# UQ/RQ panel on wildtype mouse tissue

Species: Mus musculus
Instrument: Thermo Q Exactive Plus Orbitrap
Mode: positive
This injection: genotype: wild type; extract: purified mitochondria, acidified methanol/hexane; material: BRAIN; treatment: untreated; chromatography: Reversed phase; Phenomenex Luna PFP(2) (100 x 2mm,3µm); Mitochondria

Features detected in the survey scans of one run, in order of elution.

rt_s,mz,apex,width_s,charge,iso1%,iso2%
2,856.574,3.6e4,1,-,-,-
2,875.719,2.6e4,2,-,-,-
2,891.609,2.8e4,4,-,-,-
2,805.558,2.7e4,1,-,-,-
2,798.522,2.5e4,1,-,-,-
2,824.628,2.4e4,2,-,-,-
2,758.670,2.4e4,6,-,-,-
2,762.229,2.3e4,1,-,-,-
3,800.632,2.5e4,1,-,-,-
3,845.545,2.8e4,2,-,-,-
3,771.603,2.5e4,1,-,-,-
4,894.535,2.3e4,3,-,-,-
4,931.544,4.1e4,2,-,-,-
4,858.505,7.0e4,1,-,-,-
4,856.572,4.1e4,2,-,-,-
4,852.545,3.1e4,1,-,-,-
5,845.560,2.5e4,2,-,-,-
5,981.524,2.3e4,4,-,-,-
5,845.549,2.5e4,1,-,-,-
5,950.524,2.5e4,2,-,-,-
6,950.512,2.7e4,3,-,-,-
6,805.577,2.7e4,1,-,-,-
6,931.537,4.3e4,2,-,-,-
6,875.742,3.1e4,5,-,-,-
6,803.697,2.7e4,6,-,-,-
6,764.526,2.6e4,10,-,-,-
7,822.613,2.6e4,3,-,-,-
7,862.614,2.7e4,1,-,-,-
7,891.607,3.6e4,4,-,-,-
7,845.557,2.8e4,9,-,-,-
7,742.573,2.2e4,2,1,53,-
8,981.539,2.5e4,1,-,-,-
8,868.450,2.2e4,1,-,-,-
8,932.513,2.6e4,1,-,-,-
8,852.541,2.5e4,1,-,-,-
8,824.629,2.3e4,3,-,-,-
8,870.553,2.3e4,15,-,-,-
8,981.521,2.2e4,17,-,-,-
8,852.552,3.0e4,1,-,-,-
9,884.524,3.5e4,2,-,-,-
9,805.564,2.6e4,4,-,-,-
9,822.608,2.7e4,1,-,-,-
10,799.678,3.5e4,18,-,-,-
10,870.569,2.4e4,4,-,-,-
10,891.580,2.6e4,3,-,-,-
10,955.517,2.4e4,9,-,-,-
10,798.529,2.4e4,1,-,-,-
10,758.672,2.3e4,1,-,-,-
10,926.521,5.4e4,8,-,-,-
10,882.496,3.1e4,2,-,-,-
10,851.487,2.8e4,3,-,-,-
10,862.621,2.5e4,7,-,-,-
10,875.717,2.6e4,2,-,-,-
11,874.505,2.7e4,3,-,-,-
11,817.568,5.1e4,17,-,-,-
11,773.606,2.9e4,2,-,-,-
11,822.611,2.8e4,8,-,-,-
11,833.708,3.5e4,15,-,-,-
11,852.554,3.1e4,3,-,-,-
12,931.536,4.5e4,1,-,-,-
12,829.551,3.3e4,16,-,-,-
12,874.488,2.8e4,1,-,-,-
12,771.596,2.5e4,5,-,-,-
12,927.531,3.7e4,7,-,-,-
12,891.607,3.1e4,15,-,-,-
12,856.601,3.7e4,1,-,-,-
12,805.565,2.4e4,1,-,-,-
13,875.745,2.9e4,3,-,-,-
13,966.478,3.0e4,13,-,-,-
13,850.472,4.0e4,2,-,-,-
13,874.504,2.5e4,2,-,-,-
13,950.515,2.7e4,5,1,74,-
13,800.633,2.4e4,2,-,-,-
14,856.598,3.7e4,3,-,-,-
14,833.733,2.9e4,2,-,-,-
14,758.671,2.3e4,2,-,-,-
14,798.550,2.3e4,3,-,-,-
14,828.555,6.1e4,14,-,-,-
14,931.543,4.5e4,1,-,-,-
14,805.573,2.5e4,2,-,-,-
14,800.643,2.3e4,1,-,-,-
15,856.571,3.6e4,3,-,-,-
15,950.538,2.7e4,2,-,-,-
15,845.544,2.6e4,1,1,67,51
15,874.494,2.3e4,1,1,81,-
16,931.529,4.2e4,2,-,-,-
16,884.507,3.4e4,1,-,-,-
16,852.556,3.1e4,3,-,-,-
16,773.599,2.5e4,2,-,-,-
16,875.743,3.1e4,5,-,-,-
17,882.471,3.8e4,1,-,-,-
17,773.614,2.4e4,2,-,-,-
17,764.523,2.3e4,7,-,-,-
17,848.606,3.1e4,15,-,-,-
17,824.613,2.2e4,1,-,-,-
17,874.502,2.7e4,4,-,-,-
17,845.549,2.6e4,3,-,-,-
17,800.641,2.6e4,1,-,-,-
17,908.628,5.4e4,4,-,-,-
18,893.519,2.8e4,16,-,-,-
18,845.563,2.7e4,3,-,-,-
19,882.470,4.1e4,4,-,-,-
19,856.572,3.0e4,2,-,-,-
19,898.739,3.0e4,2,-,-,-
19,931.518,4.0e4,1,-,-,-
19,882.589,2.5e4,3,-,-,-
19,824.625,2.7e4,2,-,-,-
19,856.600,4.2e4,3,-,-,-
20,822.604,3.1e4,2,-,-,-
20,950.514,2.6e4,10,-,-,-
20,852.556,3.2e4,3,-,-,-
20,865.567,2.2e4,2,-,-,-
20,926.520,5.1e4,7,-,-,-
21,851.492,2.4e4,4,-,-,-
21,927.532,3.7e4,5,-,-,-
21,884.518,3.5e4,4,-,-,-
21,845.556,3.2e4,5,-,-,-
21,824.616,2.3e4,2,-,-,-
21,908.626,5.3e4,8,-,-,-
21,805.572,2.3e4,2,-,-,-
21,827.557,2.4e4,10,-,-,-
22,875.717,2.8e4,1,-,-,-
22,798.553,2.2e4,1,-,-,-
22,758.671,2.2e4,3,-,-,-
22,935.540,3.2e4,7,1,38,-
22,949.509,3.7e4,5,-,-,-
22,822.612,3.1e4,5,-,-,-
23,800.645,2.3e4,1,-,-,-
23,734.841,2.3e4,13,-,-,-
23,659.749,2.2e4,2,-,-,-
23,852.543,2.7e4,1,-,-,-
23,623.064,2.4e4,1,-,-,-
23,882.470,3.3e4,2,-,-,-
23,700.036,2.2e4,2,-,-,-
24,950.534,2.3e4,1,-,-,-
24,708.840,2.3e4,1,-,-,-
24,645.076,2.2e4,1,-,-,-
24,682.234,2.4e4,2,-,-,-
24,908.600,4.4e4,3,-,-,-
24,864.564,3.9e4,2,-,-,-
24,845.560,2.6e4,4,-,-,-
24,949.501,3.1e4,1,-,-,-
24,926.523,5.4e4,2,-,-,-
24,882.498,3.6e4,2,-,-,-
24,875.743,3.0e4,2,-,-,-
24,805.572,2.7e4,2,-,-,-
25,862.621,2.6e4,12,-,-,-
25,828.552,6.8e4,1,1,50,-
25,781.561,6.7e4,8,-,-,-
25,830.568,5.7e4,2,-,-,-
25,765.178,3.3e4,1,-,-,-
25,857.586,2.7e4,1,-,-,-
25,842.591,2.3e4,1,-,-,-
25,731.180,9.6e4,1,-,-,-
25,733.223,6.4e4,1,-,-,-
25,864.551,3.6e4,1,-,-,-
25,791.170,2.4e4,1,-,-,-
26,729.203,6.3e4,1,1,30,-
26,775.121,6.1e4,1,-,-,-
26,822.113,4.3e4,1,1,67,-
26,837.182,4.1e4,1,-,-,-
26,777.136,3.9e4,1,1,50,-
26,738.152,8.1e4,2,-,-,-
26,737.158,6.2e4,2,-,-,-
26,747.147,4.2e4,1,-,-,-
26,780.163,3.2e4,1,-,-,-
26,757.885,2.8e4,2,-,-,-
26,705.713,8.3e4,3,1,23,-
26,743.165,5.1e4,1,-,-,-
26,614.181,4.0e4,3,-,-,-
26,887.264,3.0e4,2,-,-,-
26,767.864,2.4e4,2,-,-,-
26,882.266,4.9e4,3,2,95,-
26,706.215,3.4e4,2,2,57,-
26,753.681,2.7e4,1,2,57,-
26,716.196,4.7e4,3,2,61,-
27,867.276,1.1e5,3,2,68,-
27,742.572,3.5e4,2,-,-,-
27,914.573,2.9e4,1,-,-,-
27,702.473,2.6e4,1,-,-,-
27,614.677,2.3e4,2,-,-,-
27,760.214,6.1e4,3,-,-,-
27,734.151,4.0e4,4,-,-,-
27,871.249,8.8e4,3,-,-,-
27,840.577,4.6e4,1,-,-,-
27,606.873,2.9e4,2,-,-,-
27,938.770,2.5e4,1,-,-,-
27,784.218,4.6e4,3,1,65,-
27,901.582,2.2e4,1,-,-,-
27,749.605,5.9e4,2,-,-,-
27,722.594,3.8e4,2,-,-,-
27,829.706,3.4e4,2,-,-,-
27,776.232,3.4e4,1,2,86,-
27,853.255,3.3e4,2,-,-,-
27,872.250,3.0e4,2,-,-,-
27,776.238,5.2e4,3,2,56,-
27,793.282,3.5e4,2,-,-,-
27,784.709,2.7e4,2,-,-,-
27,759.221,4.7e4,1,-,-,-
28,600.506,3.7e4,5,-,-,-
28,620.437,3.6e4,8,-,-,-
28,857.745,3.1e4,2,-,-,-
28,859.547,2.9e4,2,-,-,-
28,882.755,4.1e4,2,-,-,-
28,759.210,4.8e4,1,-,-,-
28,687.247,5.7e4,2,-,-,-
28,852.263,5.2e4,3,-,-,-
28,841.570,2.5e4,1,-,-,-
28,864.662,7.3e4,2,-,-,-
28,702.525,6.1e4,4,-,-,-
28,703.565,5.0e4,2,-,-,-
29,928.765,1.0e5,2,-,-,-
29,912.742,1.0e5,2,-,-,-
29,798.619,9.1e4,3,-,-,-
29,792.346,7.9e4,3,-,-,-
29,829.710,7.3e4,2,-,-,-
29,876.747,6.8e4,1,-,-,-
29,850.632,4.5e4,3,-,-,-
29,672.528,2.8e4,2,-,-,-
29,622.669,2.8e4,4,-,-,-
29,708.482,2.5e4,1,-,-,-
29,730.577,1.1e5,3,1,63,-
29,952.777,1.1e5,2,1,43,-
29,792.285,9.4e4,3,-,-,-
29,792.897,9.2e4,2,1,51,-
29,718.572,5.5e4,2,-,-,-
29,706.547,5.3e4,3,-,-,-
29,740.520,3.6e4,3,-,-,-
29,974.755,3.5e4,1,-,-,-
29,827.697,7.9e4,3,1,58,-
29,722.607,5.9e4,3,-,-,-
29,742.569,5.7e4,3,1,55,-
29,754.562,4.5e4,3,-,-,-
29,914.761,3.6e4,1,-,-,-
29,831.698,1.1e5,2,1,55,-
29,776.563,1.1e5,2,-,-,-
29,778.565,9.9e4,3,-,-,-
29,752.564,8.7e4,3,-,-,-
29,977.776,6.8e4,2,1,57,-
29,758.856,4.6e4,3,-,-,-
29,830.710,4.4e4,2,-,-,-
29,664.462,4.2e4,7,-,-,-
29,860.607,3.7e4,2,-,-,-
29,753.557,3.7e4,3,-,-,-
29,613.168,3.6e4,3,-,-,-
29,605.360,2.8e4,1,-,-,-
29,863.642,7.6e4,1,-,-,-
29,668.248,6.8e4,2,-,-,-
29,793.285,4.9e4,1,-,-,-
29,605.178,4.8e4,1,-,-,-
29,757.884,4.6e4,1,-,-,-
29,728.876,3.4e4,1,-,-,-
29,716.550,3.1e4,2,-,-,-
29,733.559,9.2e4,3,-,-,-
29,743.132,5.2e4,1,-,-,-
29,885.550,4.5e4,1,-,-,-
29,652.415,4.5e4,0,-,-,-
29,696.440,3.2e4,1,-,-,-
29,704.581,2.8e4,4,-,-,-
29,773.613,8.0e4,1,-,-,-
29,622.169,4.8e4,2,-,-,-
29,728.563,4.7e4,2,-,-,-
29,779.576,4.1e4,2,-,-,-
29,830.566,7.9e4,1,-,-,-
29,828.553,7.1e4,1,-,-,-
29,840.581,6.9e4,2,-,-,-
29,882.480,6.3e4,1,-,-,-
29,827.283,5.2e4,2,-,-,-
29,710.202,5.0e4,2,-,-,-
29,608.388,4.2e4,3,-,-,-
29,858.597,4.1e4,2,-,-,-
29,882.266,4.0e4,1,-,-,-
29,605.863,3.0e4,1,-,-,-
30,856.586,6.9e4,1,-,-,-
30,741.168,3.6e4,1,-,-,-
30,823.769,8.3e4,1,-,-,-
30,644.212,6.1e4,1,1,50,-
30,669.233,5.3e4,2,-,-,-
30,673.117,4.9e4,1,-,-,-
30,608.680,1.0e5,1,-,-,-
30,771.753,8.7e4,1,-,-,-
30,959.395,8.4e4,2,1,93,-
30,947.298,6.4e4,1,-,-,-
30,719.747,5.6e4,2,-,-,-
30,679.265,4.1e4,2,-,-,-
30,637.137,3.0e4,1,-,-,-
30,609.169,9.6e4,1,-,-,-
30,737.011,8.9e4,2,2,80,-
30,737.067,6.3e4,2,-,-,-
30,610.180,4.9e4,1,-,-,-
30,636.143,4.3e4,2,-,-,-
30,855.823,6.2e4,1,-,-,-
30,877.352,4.4e4,1,-,-,-
30,611.190,3.3e4,1,-,-,-
30,940.864,1.1e5,1,-,-,-
30,676.228,1.1e5,1,1,41,-
30,764.214,8.9e4,1,-,-,-
30,913.315,7.2e4,1,2,59,-
30,989.069,6.9e4,1,3,120,-
30,728.779,6.2e4,1,-,-,-
30,626.206,5.3e4,2,-,-,-
30,765.229,3.9e4,1,-,-,-
30,769.534,3.3e4,0,-,-,-
31,954.732,8.6e4,1,-,-,-
31,967.376,7.6e4,1,-,-,-
31,609.240,6.7e4,1,-,-,-
31,970.422,5.6e4,1,-,-,-
31,715.642,1.1e5,1,-,-,-
31,847.814,1.0e5,1,-,-,-
31,980.854,9.0e4,1,1,67,-
31,732.330,8.0e4,1,-,-,-
31,975.913,5.9e4,0,-,-,-
31,833.716,5.2e4,2,-,-,-
31,715.959,5.1e4,1,-,-,-
31,857.832,4.9e4,1,-,-,-
31,714.744,3.1e4,1,-,-,-
31,787.286,9.4e4,2,-,-,-
31,988.405,5.8e4,1,-,-,-
31,984.680,5.7e4,2,-,-,-
31,619.733,4.9e4,1,-,-,-
31,761.256,4.1e4,1,-,-,-
31,636.329,9.1e4,2,-,-,-
31,919.322,7.5e4,1,-,-,-
31,899.332,7.1e4,1,-,-,-
31,681.226,6.2e4,2,-,-,-
31,622.216,5.8e4,1,2,103,-
31,779.262,5.7e4,1,-,-,-
31,778.303,4.9e4,1,-,-,-
31,764.609,4.9e4,1,-,-,-
31,664.698,4.8e4,1,-,-,-
31,675.720,1.1e5,2,1,50,-
31,894.891,9.3e4,1,-,-,-
31,830.304,6.8e4,1,2,60,-
31,794.272,6.6e4,1,-,-,-
31,999.680,6.6e4,2,-,-,-
31,786.770,5.2e4,1,-,-,-
31,799.662,5.1e4,2,-,-,-
31,777.216,4.9e4,1,-,-,-
31,902.755,4.5e4,2,-,-,-
31,975.819,4.4e4,1,-,-,-
31,637.341,3.9e4,1,-,-,-
31,614.084,3.7e4,1,-,-,-
31,822.619,3.6e4,2,-,-,-
31,993.349,8.7e4,2,-,-,-
31,831.296,6.2e4,1,-,-,-
31,947.895,5.4e4,1,-,-,-
31,997.366,4.6e4,1,-,-,-
31,875.730,3.7e4,1,-,-,-
31,659.748,2.5e4,1,-,-,-
31,839.375,1.0e5,1,-,-,-
31,927.760,5.1e4,1,-,-,-
31,601.192,4.4e4,1,-,-,-
31,637.142,3.2e4,1,-,-,-
31,893.241,8.9e4,1,-,-,-
31,685.205,8.2e4,2,-,-,-
31,682.269,7.0e4,1,-,-,-
31,745.190,5.6e4,1,-,-,-
31,895.239,5.0e4,1,-,-,-
31,630.144,4.4e4,1,-,-,-
31,897.198,3.1e4,1,-,-,-
32,945.321,1.0e5,1,1,52,-
32,675.116,1.0e5,1,1,38,-
32,863.288,7.5e4,2,-,-,-
32,816.577,7.2e4,2,-,-,-
32,827.175,4.8e4,1,-,-,-
32,748.607,4.6e4,1,-,-,-
32,900.560,4.2e4,1,1,62,-
32,669.123,3.9e4,1,-,-,-
32,862.625,2.8e4,1,-,-,-
32,752.238,2.7e4,1,-,-,-
32,803.685,2.6e4,1,-,-,-
32,858.735,2.2e4,1,-,-,-
32,611.121,9.5e4,1,-,-,-
32,865.268,8.1e4,2,-,-,-
32,761.162,7.8e4,1,-,-,-
32,600.279,6.1e4,1,1,38,-
32,890.586,4.5e4,1,-,-,-
32,625.517,4.4e4,1,1,46,-
32,679.118,4.0e4,1,-,-,-
32,767.569,3.7e4,1,-,-,-
32,902.573,2.8e4,1,-,-,-
32,624.505,2.3e4,1,-,-,-
32,684.197,1.1e5,2,-,-,-
32,880.592,5.8e4,1,-,-,-
32,723.187,4.9e4,1,-,-,-
32,774.607,4.6e4,1,-,-,-
32,613.123,3.7e4,1,-,-,-
32,804.572,3.0e4,2,-,-,-
32,883.525,2.9e4,1,-,-,-
32,642.154,2.8e4,1,-,-,-
32,832.246,2.7e4,1,-,-,-
32,805.266,2.5e4,1,-,-,-
32,752.561,2.4e4,1,-,-,-
32,654.551,2.3e4,1,-,-,-
32,686.198,6.8e4,1,1,46,-
32,969.290,3.4e4,1,-,-,-
32,693.097,9.8e4,3,1,29,59
32,708.226,7.6e4,2,-,-,-
32,746.267,5.7e4,1,-,-,-
32,710.291,5.1e4,1,-,-,-
